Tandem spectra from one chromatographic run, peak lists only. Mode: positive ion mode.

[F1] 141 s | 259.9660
115.9658   449
124.9724   833
145.9525   443
170.9630   725
198.9281   725
200.9272   1000
212.9191   443
217.9315   449
218.9383   688
252.9512   497

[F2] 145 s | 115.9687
104.9442   1000

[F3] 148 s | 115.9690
97.9375   936
99.5513   887
114.0960   1000

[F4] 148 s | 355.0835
145.0714   493
194.9069   1000
212.9232   667
217.9334   507
221.2009   551
230.9312   783
235.0141   515
256.8894   478
287.8690   493
294.9080   652

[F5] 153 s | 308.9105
174.9439   468
183.7952   449
230.9314   500
244.9005   468
259.9082   461
260.8941   442
260.9240   500
266.9108   429
290.8978   1000
299.9090   423

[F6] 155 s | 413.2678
158.0993   492
254.7904   567
256.8849   702
292.9052   1000
316.8558   492
334.8656   575
338.8946   530
356.8502   582
369.8965   485
370.8906   843

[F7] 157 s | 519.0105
365.8783   492
386.4774   500
390.3486   492
442.4871   1000
453.9967   553
457.3146   515
495.1400   485
498.4980   606
499.0047   727
507.4874   614

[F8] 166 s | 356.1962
110.0706   918
129.0677   760
209.1066   815
216.1007   658
237.1424   788
240.1307   712
255.1440   740
290.9005   609
326.1829   1000
330.9004   521

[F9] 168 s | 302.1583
161.9055   708
237.7864   660
247.0855   738
251.9217   718
259.9467   660
263.9030   1000
267.9685   699
269.9203   864
281.0484   650
281.8932   738

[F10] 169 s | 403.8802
129.1039   1000
140.9588   500
141.0995   766
147.1182   727
155.0809   559
266.1355   545
269.1655   844
275.1390   545
329.3563   643
379.9051   513

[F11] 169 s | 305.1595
130.0861   204
141.0557   100
155.0437   100
159.0616   116
174.9465   106
225.9442   104
232.9318   124
263.9099   203
281.9154   104
305.1602   1000

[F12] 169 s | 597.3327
147.1113   500
295.1336   327
429.7884   279
436.3778   341
439.8687   375
450.0321   298
457.2083   389
491.2682   1000
558.9246   303
597.3381   519

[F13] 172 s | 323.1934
116.0675   334
128.1063   306
129.1022   786
136.0781   383
152.1112   257
173.1291   1000
174.1314   351
175.1190   428
187.1461   263
255.1113   314

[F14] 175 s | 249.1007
116.0286   343
141.0591   365
145.0176   1000
162.9396   343
163.0266   754
173.9319   394
191.9436   383
207.0554   440
212.9211   361
249.0972   798

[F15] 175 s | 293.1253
101.9464   548
118.0000   377
129.1062   588
134.9462   518
172.0446   417
225.0922   488
242.9203   382
243.9670   392
260.9168   1000
269.9200   603

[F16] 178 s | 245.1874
101.9504   1000
161.9562   602
176.8999   584
185.9084   584
191.9456   770
203.9111   646
216.9385   593
221.9296   690
222.9210   584
230.9276   779

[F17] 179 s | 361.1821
185.1034   571
262.8555   402
269.9203   603
283.8111   429
292.9086   413
299.9001   462
312.1668   424
320.9054   598
329.8964   489
338.9130   1000

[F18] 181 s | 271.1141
117.9983   710
125.0350   652
145.0172   428
163.0273   692
170.9604   438
180.0580   1000
189.0426   571
207.0526   513
211.0721   415
271.1164   692

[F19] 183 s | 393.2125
110.0697   105
197.9923   103
200.0504   98
240.1369   95
271.1118   99
294.8991   132
306.9181   91
320.1393   98
327.8843   95
393.2120   1000

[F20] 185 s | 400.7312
129.1012   563
271.1216   563
294.9003   541
306.8867   578
312.0992   1000
320.8996   733
327.1820   556
328.8689   533
333.8502   563
374.1857   533

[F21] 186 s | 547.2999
109.0286   291
125.0612   217
127.0393   274
133.0878   360
153.0550   1000
259.1183   418
303.1425   678
347.1765   627
366.8687   222
391.1978   236

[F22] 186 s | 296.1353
101.9493   554
134.9400   885
136.9379   562
143.9971   869
145.0178   615
232.9305   846
234.9104   569
260.9070   539
270.9283   762
278.9144   1000

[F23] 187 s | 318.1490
122.0334   567
130.0425   551
147.0461   551
153.0534   795
180.9480   788
191.0477   677
244.1660   551
251.9172   1000
294.1347   575
316.1440   662

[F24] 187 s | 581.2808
226.1627   125
272.1089   135
276.1388   129
338.8726   133
386.0823   137
435.8583   154
456.8296   123
462.0082   125
490.6905   135
581.2812   1000

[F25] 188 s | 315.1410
160.0567   136
166.0594   99
188.0719   104
189.0433   126
207.0541   184
233.0745   173
271.1102   126
293.1242   223
299.1249   187
315.1389   1000

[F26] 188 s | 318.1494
145.0475   519
153.0517   805
166.0601   586
192.0614   579
198.9586   895
206.0910   586
239.9364   1000
248.9417   631
299.9017   526
302.1358   534

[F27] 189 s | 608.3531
133.0859   520
153.0523   828
177.1133   338
215.0916   526
259.1246   438
303.1442   692
347.1719   1000
348.1769   456
391.1966   928
435.2253   556

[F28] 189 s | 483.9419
102.0570   345
156.0798   744
171.1505   1000
199.1434   394
228.1333   459
351.7047   321
358.3495   301
370.8807   305
389.1497   342
396.1952   301

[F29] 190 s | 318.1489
138.0370   635
167.0691   669
249.9153   661
257.8993   696
274.8921   792
278.9052   748
296.9115   1000
306.8902   652
314.9474   652
316.1336   756

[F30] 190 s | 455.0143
110.0724   590
129.1011   571
151.0980   475
158.0953   548
209.1040   537
216.0982   609
255.1487   1000
323.1779   655
326.1790   778
407.2548   544

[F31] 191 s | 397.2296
120.0823   1000
147.1158   380
173.1301   716
187.1438   342
221.1121   291
248.1638   438
282.1456   307
331.1983   598
349.2081   310
359.1975   335

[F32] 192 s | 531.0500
102.0610   357
185.1663   1000
227.1133   714
385.8438   362
423.6915   348
427.7485   386
436.9226   343
464.8745   371
480.4812   343
508.0076   381

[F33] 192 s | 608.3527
109.0284   734
133.0840   574
153.0562   747
197.0818   549
255.1462   574
259.1198   827
303.1450   871
347.1729   1000
391.1956   790
392.2006   858

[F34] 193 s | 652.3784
133.0876   495
153.0553   586
195.1268   448
215.0886   385
221.1345   392
303.1441   521
347.1757   586
391.1984   737
392.2060   533
435.2244   1000

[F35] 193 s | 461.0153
129.1027   1000
185.1669   774
287.1333   518
340.6555   511
352.3656   635
352.3955   737
352.6758   518
370.3765   599
382.1544   569
394.8678   599

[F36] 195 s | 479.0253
129.1027   636
143.0482   474
177.9942   520
185.1682   1000
249.1608   474
285.1908   746
301.0467   538
371.1652   451
436.0204   462
452.2344   515

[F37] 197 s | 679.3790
133.0853   489
153.0555   671
197.0803   400
241.1119   778
259.1207   1000
303.1463   548
347.1708   434
348.1768   794
391.1974   680
435.2291   474

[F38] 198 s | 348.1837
125.0599   690
185.1139   995
200.1232   668
233.1644   591
251.1145   646
260.9134   657
261.1297   724
269.1266   1000
271.1214   613
300.9211   630

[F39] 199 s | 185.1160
88.9527   677
106.9620   645
115.9702   636
124.9742   479
133.9805   1000
134.9400   479
136.9519   410
138.9495   383
142.9834   641
150.9548   452

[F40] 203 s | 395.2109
120.0820   728
129.1005   440
133.0837   444
153.0550   451
173.0797   754
199.0223   731
217.1072   743
261.1308   922
305.1584   1000
349.1816   664

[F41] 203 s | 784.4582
133.0877   900
153.0525   647
241.1079   426
285.1349   900
303.1368   469
391.1961   826
435.2279   963
479.2447   1000
524.2773   684
611.3226   495

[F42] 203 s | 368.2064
125.0640   722
136.0776   981
254.1300   629
290.8945   1000
293.9825   648
295.0960   815
308.2200   629
320.8832   769
329.8839   972
366.1853   871

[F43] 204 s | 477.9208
120.0792   970
227.1178   1000
249.1275   494
281.1413   572
329.8297   506
363.2411   476
393.2243   476
394.2265   789
409.8615   494
414.1841   813

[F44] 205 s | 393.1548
133.0865   370
149.0223   313
150.0247   387
153.0548   581
173.0782   669
217.1068   1000
261.1367   310
294.9135   497
349.1776   556
354.8889   366

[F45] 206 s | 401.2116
153.0610   665
161.0457   527
173.0786   678
233.0739   603
305.1587   1000
328.1484   952
329.8961   582
349.1887   835
381.1840   918
387.1822   829

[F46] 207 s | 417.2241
133.0831   390
153.0535   370
173.0768   264
217.1069   920
261.1306   507
305.1578   1000
306.1550   335
349.1804   246
391.1977   244
417.2233   315

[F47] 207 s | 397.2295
129.1046   468
144.0712   461
173.1313   1000
234.9683   494
256.0881   474
276.8900   461
295.1883   513
317.8892   474
321.1300   647
344.8776   519

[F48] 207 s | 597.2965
129.1023   172
241.1124   220
373.6854   210
453.7678   175
514.7268   182
551.1974   172
578.2719   172
594.7856   370
595.2902   300
597.2990   1000

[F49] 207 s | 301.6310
107.0879   699
135.0789   1000
158.9939   506
168.9936   429
228.0973   474
233.9058   455
237.9706   442
238.9356   564
242.9243   474
254.8825   494

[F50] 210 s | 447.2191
109.0302   204
133.0861   187
173.0773   200
217.1076   190
261.1336   289
277.1073   177
349.1855   185
393.2108   192
431.7110   188
447.2209   1000

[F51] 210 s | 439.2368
133.0845   403
153.0556   557
199.0972   547
217.1009   1000
261.1298   806
305.1608   579
347.1731   466
348.1679   421
350.1938   651
393.2133   502

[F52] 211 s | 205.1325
97.9553   463
98.9763   448
119.9494   522
120.9476   471
123.0800   434
133.9270   544
142.9585   441
156.9752   1000
164.9746   441
165.9776   559

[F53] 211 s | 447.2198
109.0282   253
110.0740   141
120.0834   147
153.0539   164
217.1063   241
241.1093   188
305.1549   170
349.1855   300
413.2076   160
447.2183   1000

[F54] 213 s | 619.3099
215.0899   193
241.1081   264
286.1452   220
391.2016   499
517.8334   226
531.2751   204
540.0128   204
543.5891   198
551.8611   218
619.3082   1000

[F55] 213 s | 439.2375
109.0271   1000
269.1263   805
303.3270   770
321.1835   885
321.3084   805
349.1564   759
354.8618   747
368.8766   782
385.2498   759
398.8245   908

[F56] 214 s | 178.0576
98.9763   301
116.9280   266
122.9478   258
126.9495   258
130.9633   258
136.0636   258
138.9645   523
140.9579   451
141.0770   283
158.9690   1000

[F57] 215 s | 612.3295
118.0870   133
141.1040   135
169.0972   226
280.1393   161
286.1782   1000
287.1808   155
393.2256   96
496.2684   99
518.7714   93
546.2481   76

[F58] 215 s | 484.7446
129.1038   631
183.1110   699
229.1220   574
241.1093   440
265.1170   526
305.1598   1000
312.9172   627
347.1733   383
349.1851   555
383.0420   368

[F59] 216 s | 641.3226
157.1378   369
173.1255   490
241.1186   350
260.1392   359
413.7184   393
463.3524   384
480.9959   384
567.4543   345
638.8321   364
641.3247   1000

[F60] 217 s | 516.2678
120.0785   54
129.1046   58
207.1180   71
265.1287   47
393.2204   93
456.8211   52
488.2204   47
513.2450   48
513.7663   48
516.2661   1000

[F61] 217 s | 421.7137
110.0722   765
187.1447   1000
248.1471   424
280.1410   488
329.8889   712
339.2281   618
344.3904   447
387.8558   429
391.1984   453
407.2187   471

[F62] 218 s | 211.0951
97.9577   751
115.9670   433
122.9502   682
133.9783   1000
134.9454   380
140.9586   751
142.9854   400
170.9630   425
176.9771   771
194.9129   408

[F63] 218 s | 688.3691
482.0135   348
488.3128   376
548.7518   371
551.8752   371
583.2455   371
590.0760   416
628.8412   371
685.3524   1000
685.8328   612
688.3652   478

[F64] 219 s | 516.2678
144.0903   81
181.0989   80
185.1684   78
203.0595   76
305.1547   143
360.6702   73
370.8937   77
422.8643   73
513.2538   124
516.2667   1000

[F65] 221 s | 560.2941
185.1684   269
262.1203   175
305.1634   172
481.1313   210
502.4606   177
508.0031   188
557.8007   183
558.2943   191
558.7881   188
560.2988   1000

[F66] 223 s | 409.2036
110.0751   554
207.0980   406
249.1482   357
332.6549   344
334.8676   723
345.9655   371
351.6835   581
370.8836   1000
386.8984   335
388.9008   339

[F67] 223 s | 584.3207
120.0668   202
189.0897   205
201.1228   330
207.0996   1000
357.1825   255
431.7443   228
566.3131   242
566.8182   195
582.3046   194
582.8016   234

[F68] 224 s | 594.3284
159.0792   264
171.1166   260
201.1243   324
207.1155   1000
227.1034   285
233.1567   373
235.1070   306
246.1447   253
428.2632   380
594.3339   602

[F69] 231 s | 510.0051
177.1117   604
207.1130   1000
292.1427   631
348.2013   901
377.2139   640
390.9151   648
401.8748   667
445.1815   658
487.7104   604
498.4980   595

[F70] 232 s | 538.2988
120.0816   651
121.0855   706
199.1253   596
201.0932   493
251.1533   541
376.2482   575
411.9432   521
445.0135   493
451.4896   514
538.2970   1000

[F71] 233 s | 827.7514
120.0824   591
448.2269   581
461.2405   572
595.2602   628
623.7411   600
676.8568   772
695.7720   591
714.8255   562
757.4629   647
827.7452   1000

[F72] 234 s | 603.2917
102.0560   873
157.0699   619
185.1671   652
320.6737   593
409.1970   636
457.2253   669
483.7891   593
483.9029   687
574.3398   627
582.2807   1000

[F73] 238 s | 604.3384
133.0840   226
166.0900   331
188.1019   167
210.1172   338
341.6884   185
448.1468   187
497.3123   187
519.1975   208
601.8480   264
604.3376   1000

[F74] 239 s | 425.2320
133.0849   714
327.8843   557
331.2046   507
358.7376   507
372.1788   593
375.6887   507
396.8567   507
409.2091   579
423.2214   1000
425.2295   893

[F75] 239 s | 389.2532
188.9710   152
239.8779   141
254.8793   128
256.8864   150
269.0349   130
281.2086   144
290.9006   133
299.8969   143
351.8839   126
389.2552   1000

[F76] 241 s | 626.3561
135.1019   416
170.0923   428
177.1136   1000
252.1573   480
455.8815   405
472.1114   381
475.2950   376
481.8344   381
623.0474   480
623.3137   457

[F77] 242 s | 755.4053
104.0523   896
106.0542   474
231.0612   1000
290.1697   541
334.1667   481
363.1106   733
562.2560   585
601.3940   548
670.7814   548
683.1728   519

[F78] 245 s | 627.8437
157.1373   436
187.1458   1000
215.1406   826
249.1325   591
277.1186   456
332.2050   443
508.2319   477
538.8434   463
568.2938   450
586.9777   523

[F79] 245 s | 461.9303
102.0677   465
124.0869   443
133.0868   688
155.0993   404
177.1140   1000
221.1409   481
368.3149   486
384.7265   399
388.8598   388
411.7332   388

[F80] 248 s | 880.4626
231.0736   392
255.1685   304
260.1104   321
405.2732   332
626.3384   304
707.3531   354
749.1929   348
750.1628   1000
788.0836   309
840.1433   304

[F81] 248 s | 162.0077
88.9500   418
97.9907   577
104.0125   624
115.9689   641
120.9403   429
131.0589   382
133.9802   1000
134.9397   406
142.9863   694
145.9525   406

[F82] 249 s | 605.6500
120.0811   1000
129.1023   483
201.1243   771
330.1893   444
379.7422   405
388.2014   366
402.4655   375
456.5404   439
483.5834   385
553.3115   395

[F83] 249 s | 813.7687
145.0499   466
166.0930   425
217.1203   418
251.1540   1000
252.1731   377
362.1079   390
621.8041   418
626.2637   459
627.3300   459
757.8464   486

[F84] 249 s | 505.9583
102.0681   280
124.0800   284
133.0870   1000
155.1021   345
156.1111   200
177.1115   590
325.0256   200
387.8479   189
388.8986   205
424.9500   298

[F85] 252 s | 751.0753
107.9668   476
138.0651   476
212.1020   709
251.1535   1000
281.1552   476
283.1376   524
566.7908   661
618.7657   492
645.3427   581
658.6721   460

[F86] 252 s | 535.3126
102.0670   421
124.0818   1000
133.0861   638
146.0935   600
177.1136   335
221.1379   341
254.1437   303
349.1750   229
429.8297   220
446.2361   300

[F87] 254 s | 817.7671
106.0583   605
156.1086   550
231.0645   1000
362.0852   605
606.7355   578
650.2510   633
662.7390   624
687.7424   578
736.9107   615
742.9034   532

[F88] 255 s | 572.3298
102.0679   420
133.0881   405
144.0793   417
166.0926   1000
177.1142   318
188.1010   347
189.1051   242
231.1946   233
254.1474   239
387.8793   226

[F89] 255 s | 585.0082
133.0859   780
155.1022   371
166.0912   668
177.1127   840
188.1030   1000
210.1121   559
221.1394   307
236.1351   278
349.1823   284
585.0012   313

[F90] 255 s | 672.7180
100.0384   477
235.1067   510
251.1596   595
338.1732   503
339.1951   464
514.9164   471
515.7930   765
574.7358   1000
615.8249   471
616.3522   641

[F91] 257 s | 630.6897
102.0665   606
133.0872   428
144.0782   625
146.0934   481
168.1099   399
177.1104   808
188.1063   1000
246.1572   399
279.8186   418
451.8070   404

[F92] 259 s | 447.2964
165.1044   234
267.8871   224
274.9495   214
286.9984   253
337.3612   220
338.9972   299
343.3312   217
374.3667   214
427.7485   220
447.2997   1000

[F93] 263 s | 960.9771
135.0025   1000
161.0204   443
186.1690   527
388.2361   435
419.2095   450
421.7356   435
596.2220   427
720.1992   420
723.8195   489
856.1226   443

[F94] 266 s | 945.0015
117.1002   771
168.0712   747
455.2613   771
473.1844   699
531.2430   807
816.6927   1000
820.6104   819
822.6812   723
940.4727   927
944.9921   976

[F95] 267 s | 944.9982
219.0837   477
358.2064   523
403.4843   1000
543.6077   635
788.6424   729
803.3986   598
816.0217   495
816.6529   504
875.8356   607
945.0035   991

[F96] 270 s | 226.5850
105.0686   567
110.9772   1000
126.9703   751
135.0811   707
143.9596   532
143.9976   896
149.0965   916
152.9863   841
159.0792   716
163.1110   687

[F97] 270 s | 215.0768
96.9278   585
107.0485   874
124.9728   567
133.0693   577
158.9713   1000
175.0887   658
176.9423   559
191.9400   640
193.9476   694
200.9521   577

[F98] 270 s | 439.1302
110.9752   651
126.9734   638
144.9803   1000
171.0020   523
186.9927   987
205.0050   665
257.9419   483
291.9625   503
327.0416   490
380.9765   577

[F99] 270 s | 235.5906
107.0477   351
110.9750   1000
118.9640   298
119.0511   305
126.9702   373
131.0866   444
135.0798   376
138.9724   394
149.0967   495
163.1109   939

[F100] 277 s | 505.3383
300.0017   203
306.8310   161
318.8445   182
327.8879   193
335.8642   164
370.8777   222
386.0275   185
414.8648   161
439.8270   216
505.3401   1000

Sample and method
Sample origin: Homo sapiens
Mass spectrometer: maXis
Preparation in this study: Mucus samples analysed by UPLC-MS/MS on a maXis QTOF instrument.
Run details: material: sinus mucus
Title: CF sinusitis samples
